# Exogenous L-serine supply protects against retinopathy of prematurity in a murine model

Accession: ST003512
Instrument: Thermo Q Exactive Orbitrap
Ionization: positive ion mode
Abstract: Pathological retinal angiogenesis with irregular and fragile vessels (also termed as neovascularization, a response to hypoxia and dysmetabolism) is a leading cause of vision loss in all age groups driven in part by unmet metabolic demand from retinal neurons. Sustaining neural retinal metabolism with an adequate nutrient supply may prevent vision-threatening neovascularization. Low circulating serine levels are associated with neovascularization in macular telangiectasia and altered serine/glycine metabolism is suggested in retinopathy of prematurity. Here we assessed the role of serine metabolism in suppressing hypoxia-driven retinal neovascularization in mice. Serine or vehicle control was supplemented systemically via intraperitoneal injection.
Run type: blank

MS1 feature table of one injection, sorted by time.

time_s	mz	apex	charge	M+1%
614	311.2612	6.9e3	-	-
614	115.0867	6.8e3	-	-
614	88.4706	6.5e3	-	-
614	107.0857	6.2e3	-	-
614	146.1535	6.0e3	-	-
615	160.1076	1.1e4	-	-
616	420.3178	9.4e3	-	-
616	247.1657	7.6e3	-	-
618	144.9508	2.7e4	-	-
618	293.0623	1.4e4	-	-
618	146.9483	1.2e4	-	-
618	74.1087	7.5e3	-	-
619	253.9450	7.8e3	-	-
619	120.0808	7.3e3	-	-
619	433.3301	7.1e3	-	-
619	78.3686	7.1e3	-	-
619	250.0853	6.4e3	-	-
621	192.0319	2.6e4	-	-
621	146.0267	1.2e4	-	-
621	257.9543	6.8e3	-	-
621	213.0726	6.1e3	-	-
621	243.0944	6.0e3	-	-
623	331.0630	8.4e3	-	-
623	204.0860	7.6e3	-	-
625	145.0136	3.5e4	-	-
625	212.8962	1.2e4	-	-
625	286.9894	6.2e3	-	-
625	78.3690	6.1e3	-	-
626	122.1054	9.5e3	-	-
626	265.0076	9.0e3	-	-
626	169.1330	7.3e3	-	-
626	270.3145	7.0e3	-	-
627	105.9536	5.4e4	-	-
627	188.1275	8.0e3	-	-
627	111.0806	7.8e3	-	-
627	211.1045	6.8e3	-	-
627	147.0549	6.4e3	-	-
627	144.0650	6.0e3	-	-
629	219.0467	1.6e4	-	-
629	384.1139	1.3e4	-	-
629	399.3457	6.9e3	-	-
629	274.2731	6.5e3	-	-
630	198.1230	3.1e4	-	-
630	176.0548	2.3e4	1	22
630	134.0446	1.5e4	-	-
630	198.0365	1.3e4	-	-
630	158.0443	1.2e4	-	-
630	88.0397	8.3e3	-	-
632	144.9498	3.3e4	-	-
632	122.0565	9.4e3	-	-
632	285.0068	7.9e3	-	-
632	129.0657	7.1e3	-	-
632	143.1540	6.7e3	-	-
633	275.9270	8.3e3	-	-
634	82.0656	6.6e3	-	-
634	259.1895	6.3e3	-	-
636	299.2572	6.6e3	-	-
636	190.1261	6.0e3	-	-
637	278.9022	1.6e4	-	-
637	151.0112	8.9e3	-	-
637	560.0773	8.3e3	-	-
637	122.1060	7.4e3	-	-
637	74.1087	6.2e3	-	-
638	160.9009	1.9e4	-	-
638	145.1331	1.1e4	-	-
638	164.9950	6.3e3	-	-
640	148.0964	2.3e4	-	-
640	242.9719	2.0e4	-	-
641	308.0900	1.1e4	-	-
641	283.0440	6.2e3	-	-
643	134.0445	7.2e3	-	-
644	218.9356	1.3e4	-	-
644	144.0650	6.6e3	-	-
644	126.0741	6.3e3	-	-
645	75.0761	1.6e4	-	-
645	105.1024	7.7e3	-	-
645	721.6432	6.2e3	-	-
645	384.1136	6.1e3	-	-
647	277.0884	3.6e4	-	-
647	97.0651	7.8e3	-	-
647	162.9286	7.8e3	-	-
647	184.1803	7.3e3	-	-
647	264.9538	6.2e3	-	-
647	379.2369	6.2e3	-	-
648	229.0675	1.7e4	-	-
648	274.8929	6.5e3	-	-
649	78.3686	6.8e3	-	-
649	73.0654	6.1e3	-	-
651	142.9478	7.0e3	-	-
651	235.1685	6.3e3	-	-
652	347.0240	4.7e4	-	-
652	97.0287	2.9e4	-	-
652	369.0059	1.4e4	-	-
652	384.9797	7.9e3	-	-
652	142.0860	6.8e3	-	-
654	205.0676	5.2e4	-	-
654	145.0134	3.4e4	-	-
654	174.1595	2.2e4	-	-
654	166.0527	1.6e4	-	-
654	425.0012	1.1e4	-	-
654	362.9977	8.2e3	-	-
654	101.0171	7.5e3	-	-
654	124.1120	6.9e3	-	-
655	147.0218	2.1e4	-	-
655	174.1120	1.1e4	-	-
655	172.1691	7.5e3	-	-
655	151.0749	6.8e3	-	-
656	686.0971	1.5e4	-	-
656	130.0649	8.4e3	-	-
656	202.9209	7.2e3	-	-
658	151.0290	1.3e4	-	-
658	428.0355	8.7e3	-	-
658	721.6432	7.6e3	-	-
658	331.0629	6.8e3	-	-
658	144.1381	6.7e3	-	-
658	378.1859	6.4e3	-	-
659	157.1331	3.1e4	-	-
659	542.0670	7.7e3	-	-
659	285.0069	7.0e3	-	-
659	316.2835	6.1e3	-	-
660	123.0552	5.3e4	-	-
660	145.0141	2.9e4	-	-
660	283.0442	7.9e3	-	-
660	320.2421	7.4e3	-	-
660	83.0860	7.0e3	-	-
662	186.0575	1.8e4	-	-
662	240.9973	1.2e4	-	-
662	286.0408	9.3e3	-	-
662	169.1330	6.9e3	-	-
662	106.0527	6.1e3	-	-
663	137.9835	8.3e3	-	-
663	406.1308	7.8e3	-	-
663	258.9458	7.1e3	-	-
665	160.0963	1.3e4	-	-
665	219.0968	1.1e4	-	-
666	257.1850	2.6e4	-	-
666	175.1072	1.6e4	-	-
666	129.0544	6.8e3	-	-
667	263.0729	1.9e4	-	-
667	143.0813	1.0e4	-	-
667	240.0038	6.9e3	-	-
667	177.1268	6.6e3	-	-
669	122.0568	8.5e3	-	-
669	204.0859	6.6e3	-	-
669	233.0623	6.3e3	-	-
670	144.9495	3.0e4	-	-
670	274.1863	1.0e4	-	-
670	159.0467	7.8e3	-	-
670	145.0968	6.3e3	-	-
671	253.0074	2.4e4	-	-
671	274.9892	1.6e4	-	-
671	232.9579	1.2e4	-	-
671	249.0149	1.1e4	-	-
671	294.9611	9.2e3	-	-
671	188.1025	7.9e3	-	-
673	176.9609	2.7e4	-	-
673	154.0737	2.7e4	-	-
673	272.9791	2.7e4	-	-
673	214.0055	2.5e4	-	-
673	207.9975	2.4e4	-	-
673	216.9840	2.1e4	-	-
673	229.9794	1.2e4	-	-
673	131.0336	7.6e3	-	-
673	122.1059	7.5e3	-	-
674	170.0418	4.2e4	-	-
674	226.0370	2.3e4	-	-
674	227.0331	2.0e4	-	-
674	250.9971	1.3e4	-	-
674	85.0288	8.8e3	-	-
674	89.0552	7.9e3	-	-
674	352.9663	6.1e3	-	-
676	144.9502	3.3e4	-	-
676	330.9845	9.1e3	-	-
677	186.0156	1.4e4	-	-
677	190.1260	7.1e3	-	-
679	116.0342	3.7e4	-	-
679	120.1019	2.0e4	-	-
679	279.0107	1.8e4	-	-
679	229.0674	1.4e4	-	-
679	325.0040	1.2e4	-	-
679	204.9947	7.6e3	-	-
679	246.0212	7.0e3	-	-
679	201.9328	6.8e3	-	-
679	224.9873	6.3e3	-	-
679	88.4710	6.0e3	-	-
679	319.0438	6.0e3	-	-
680	185.9591	3.3e4	-	-
680	254.9743	3.0e4	-	-
680	156.0261	2.0e4	-	-
680	135.0479	1.9e4	-	-
680	129.0657	1.1e4	-	-
681	145.0130	3.4e4	-	-
681	215.9638	8.6e3	-	-
681	134.0150	7.2e3	-	-
681	222.0080	6.1e3	-	-
683	194.1169	2.5e4	-	-
683	140.0104	1.6e4	-	-
683	378.1858	6.4e3	-	-
686	105.9536	5.0e4	-	-
686	332.9515	9.0e3	-	-
686	179.1059	6.0e3	-	-
687	247.1078	4.0e4	-	-
687	148.0921	1.7e4	-	-
687	303.1177	8.9e3	-	-
687	234.0242	8.2e3	-	-
688	132.0765	3.4e4	-	-
688	216.0137	1.2e4	-	-
690	191.1019	2.0e4	-	-
690	449.0121	1.1e4	-	-
690	387.0093	9.8e3	-	-
690	97.0651	7.2e3	-	-
691	74.0242	4.1e4	-	-
691	371.0351	3.4e4	-	-
691	193.9819	2.2e4	-	-
691	199.9898	1.7e4	-	-
691	213.0175	1.2e4	-	-
691	307.0425	1.1e4	-	-
691	151.0610	6.9e3	-	-
692	175.1184	2.8e4	-	-
692	107.0656	1.2e4	-	-
692	212.0213	1.1e4	-	-
692	126.1024	8.1e3	-	-
692	234.9993	7.7e3	-	-
692	427.0307	7.1e3	-	-
692	150.0262	6.8e3	-	-
692	153.0905	6.5e3	-	-
692	305.0281	6.1e3	-	-
694	138.0578	3.7e4	-	-
694	429.0392	2.4e4	-	-
694	164.0289	1.8e4	-	-
694	78.0676	1.5e4	-	-
694	146.9482	1.3e4	-	-
694	123.1167	7.7e3	-	-
694	245.1850	7.3e3	-	-
694	122.0080	6.7e3	-	-
695	297.0213	4.2e4	-	-
695	150.0545	6.0e3	-	-
697	527.9950	7.2e3	-	-
697	156.9613	6.3e3	-	-
698	506.0126	2.2e4	-	-
698	98.0604	1.4e4	-	-
698	258.1092	9.4e3	-	-
698	304.1232	9.2e3	-	-
698	509.9845	8.0e3	-	-
698	124.1119	7.9e3	-	-
698	393.0169	7.0e3	-	-
698	147.1124	6.2e3	-	-
698	259.1220	6.2e3	-	-
698	320.2421	6.0e3	-	-
698	331.0628	6.0e3	-	-
699	144.0652	3.4e4	-	-
699	471.9993	1.6e4	-	-
699	465.9915	1.3e4	-	-
699	210.0964	1.1e4	-	-
699	175.0901	9.8e3	-	-
699	76.0762	9.1e3	-	-
699	200.0730	7.2e3	-	-
699	298.0516	6.2e3	-	-
701	120.0475	4.6e4	-	-
701	183.0979	3.6e4	-	-
702	68.0501	7.0e3	-	-
704	114.0551	2.9e4	-	-
704	178.9921	1.4e4	-	-
704	222.0240	6.4e3	-	-
704	140.0815	6.1e3	-	-
705	283.0443	6.3e3	-	-
706	144.0653	2.8e4	-	-
706	145.0129	2.7e4	-	-
706	245.1124	8.7e3	-	-
706	132.0941	8.4e3	-	-
706	75.0558	7.1e3	-	-
706	296.0446	6.7e3	-	-
706	288.2746	6.5e3	-	-
706	136.9495	6.4e3	-	-
706	294.8761	6.3e3	-	-
706	300.8841	6.1e3	-	-
706	285.0068	6.0e3	-	-
708	171.1123	1.1e4	-	-
708	152.0913	6.0e3	-	-
709	218.9356	1.1e4	-	-
709	202.9208	6.5e3	-	-
711	242.9719	1.6e4	-	-
711	381.0781	1.2e4	-	-
711	146.1648	1.0e4	-	-
711	274.9893	8.4e3	-	-
712	205.0812	5.5e4	-	-
712	144.9272	5.2e4	-	-
712	253.0074	2.0e4	-	-
712	162.1502	1.6e4	-	-
712	160.9009	1.5e4	-	-
712	227.0630	9.5e3	-	-
712	367.1489	9.5e3	-	-
712	202.1906	9.2e3	-	-
712	140.9587	8.6e3	-	-
712	225.0937	7.9e3	-	-
712	251.0313	7.7e3	-	-
712	330.9845	6.8e3	-	-
712	304.1232	6.6e3	-	-
712	230.0951	6.1e3	-	-
713	144.9507	2.9e4	-	-
713	87.0444	1.7e4	-	-
713	116.0020	1.5e4	-	-
713	396.9148	8.6e3	-	-
713	286.0408	8.5e3	-	-
713	314.0737	8.5e3	-	-
713	253.9450	8.4e3	-	-
713	74.0856	8.0e3	-	-
713	198.9427	7.6e3	-	-
713	164.1358	6.7e3	-	-
713	258.9458	6.3e3	-	-
715	146.1171	3.4e4	-	-
715	298.0999	2.6e4	-	-
715	96.9576	1.5e4	-	-
715	231.0968	7.5e3	-	-
715	219.1333	6.5e3	-	-
716	97.0287	2.0e4	-	-
716	177.0873	1.2e4	-	-
716	137.9835	8.7e3	-	-
716	97.0651	8.0e3	-	-
716	118.1226	7.7e3	-	-
716	94.9300	6.5e3	-	-
717	89.1077	2.6e4	-	-
717	100.0396	6.7e3	-	-
719	94.0623	1.6e4	-	-
719	156.9613	7.2e3	-	-
719	157.0796	6.7e3	-	-
720	90.0705	1.2e4	-	-
720	158.1647	1.0e4	-	-
722	123.0403	2.4e4	-	-
722	78.3688	2.0e4	-	-
722	231.1443	1.5e4	-	-
722	122.0711	1.0e4	-	-
722	100.6590	9.8e3	-	-
723	346.0398	3.8e4	-	-
723	207.0133	3.3e4	-	-
723	154.0581	2.8e4	-	-
723	225.0527	2.6e4	-	-
723	78.3671	2.5e4	-	-
723	136.0478	1.9e4	-	-
723	88.4695	1.9e4	-	-
723	310.1306	1.8e4	-	-
723	69.9017	1.7e4	-	-
723	283.0177	1.6e4	-	-
723	279.6116	1.5e4	-	-
723	134.1171	1.4e4	-	-
723	74.0853	1.2e4	-	-
723	356.2896	1.2e4	-	-
723	100.6145	1.1e4	-	-
723	91.6857	1.1e4	-	-
723	252.1251	1.1e4	-	-
723	172.0419	1.1e4	-	-
723	89.7854	1.1e4	-	-
723	98.0602	9.3e3	-	-
723	113.0539	8.6e3	-	-
723	87.2675	7.6e3	-	-
723	90.9659	7.2e3	-	-
724	87.0790	3.6e4	-	-
724	72.0558	2.7e4	-	-
724	115.0501	2.4e4	-	-
724	132.4945	2.0e4	-	-
724	575.2358	1.8e4	-	-
724	134.0150	1.7e4	-	-
724	157.2809	1.6e4	-	-
724	263.1450	1.5e4	-	-
724	164.9294	1.5e4	-	-
724	210.1957	1.4e4	-	-
724	86.1585	1.4e4	-	-
724	213.0214	1.4e4	-	-
724	828.3409	1.3e4	-	-
724	326.8427	1.2e4	-	-
724	83.3704	1.2e4	-	-
724	123.1166	1.2e4	-	-
724	84.6063	9.5e3	-	-
724	92.6582	8.0e3	-	-
724	84.0020	6.8e3	-	-
726	131.6560	3.2e4	-	-
726	78.3677	2.5e4	-	-
726	132.4986	2.4e4	-	-
726	84.7712	2.2e4	-	-
726	187.0296	2.0e4	-	-
726	187.1778	1.5e4	-	-
726	67.1587	1.3e4	-	-
726	226.4853	1.2e4	-	-
726	69.8764	1.2e4	-	-
726	88.8574	1.2e4	-	-
726	115.4983	9.6e3	-	-
726	77.2445	9.4e3	-	-
727	220.9244	5.4e4	-	-
727	226.0489	2.9e4	-	-
727	236.8983	2.5e4	-	-
727	100.6598	2.3e4	-	-
727	134.0137	2.1e4	-	-
727	88.4706	2.1e4	-	-
727	462.2150	2.1e4	-	-
727	69.9028	2.0e4	-	-
727	629.1290	1.8e4	-	-
727	353.8845	1.8e4	-	-
727	131.6600	1.7e4	-	-
727	115.5528	1.5e4	-	-
727	171.0159	1.5e4	-	-
